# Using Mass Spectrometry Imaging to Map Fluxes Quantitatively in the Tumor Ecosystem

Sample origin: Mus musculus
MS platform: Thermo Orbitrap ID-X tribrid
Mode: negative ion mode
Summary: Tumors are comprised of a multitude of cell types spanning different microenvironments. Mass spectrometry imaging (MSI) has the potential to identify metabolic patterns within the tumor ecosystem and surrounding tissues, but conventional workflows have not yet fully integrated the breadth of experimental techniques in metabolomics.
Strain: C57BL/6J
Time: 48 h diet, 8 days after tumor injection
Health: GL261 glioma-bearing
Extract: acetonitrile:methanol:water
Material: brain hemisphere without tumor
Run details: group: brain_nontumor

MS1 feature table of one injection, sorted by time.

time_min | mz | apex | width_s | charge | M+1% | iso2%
10.91 | 632.780 | 1.7e3 | 22 | - | - | -
10.95 | 94.980 | 3.4e4 | 16 | - | - | -
10.95 | 234.920 | 9.7e3 | 84 | - | - | -
10.95 | 76.969 | 9.0e3 | 8 | - | - | -
10.95 | 196.936 | 6.4e3 | 94 | - | - | -
10.98 | 82.030 | 1.9e3 | 30 | - | - | -
11.01 | 95.980 | 8.8e3 | 74 | - | - | -
11.01 | 80.965 | 3.4e3 | 10 | - | - | -
11.01 | 117.019 | 2.6e3 | 18 | - | - | -
11.01 | 116.035 | 2.0e3 | 14 | - | - | -
11.05 | 133.014 | 7.3e3 | 28 | - | - | -
11.05 | 166.054 | 6.6e3 | 39 | - | - | -
11.05 | 157.123 | 4.8e3 | 10 | - | - | -
11.05 | 144.975 | 3.1e3 | 10 | - | - | -
11.05 | 91.031 | 2.5e3 | 10 | - | - | -
11.08 | 83.025 | 6.5e3 | 29 | - | - | -
11.08 | 98.025 | 4.9e3 | 31 | - | - | -
11.08 | 88.988 | 3.4e3 | 10 | - | - | -
11.08 | 121.041 | 3.3e3 | 27 | - | - | -
11.08 | 124.040 | 2.6e3 | 10 | - | - | -
11.08 | 145.098 | 2.6e3 | 14 | - | - | -
11.08 | 130.051 | 1.8e3 | 57 | - | - | -
11.08 | 78.967 | 1.7e3 | 16 | - | - | -
11.11 | 256.906 | 5.7e3 | 213 | - | - | -
11.11 | 388.877 | 1.8e3 | 31 | - | - | -
11.11 | 236.928 | 1.6e3 | 90 | - | - | -
11.14 | 234.920 | 7.3e3 | 12 | - | - | -
11.14 | 100.986 | 7.3e3 | 33 | - | - | -
11.14 | 88.040 | 6.8e3 | 57 | - | - | -
11.14 | 173.494 | 4.7e3 | 10 | - | - | -
11.14 | 101.061 | 1.9e3 | 143 | - | - | -
11.18 | 130.087 | 2.9e3 | 16 | - | - | -
11.18 | 89.023 | 1.9e3 | 14 | - | - | -
11.18 | 179.056 | 1.8e3 | 18 | - | - | -
11.21 | 125.900 | 3.9e3 | 10 | - | - | -
11.21 | 724.831 | 3.4e3 | 55 | - | - | -
11.21 | 91.031 | 3.1e3 | 21 | - | - | -
11.21 | 116.035 | 2.7e3 | 12 | - | - | -
11.21 | 111.009 | 2.1e3 | 53 | - | - | -
11.21 | 111.020 | 2.0e3 | 29 | - | - | -
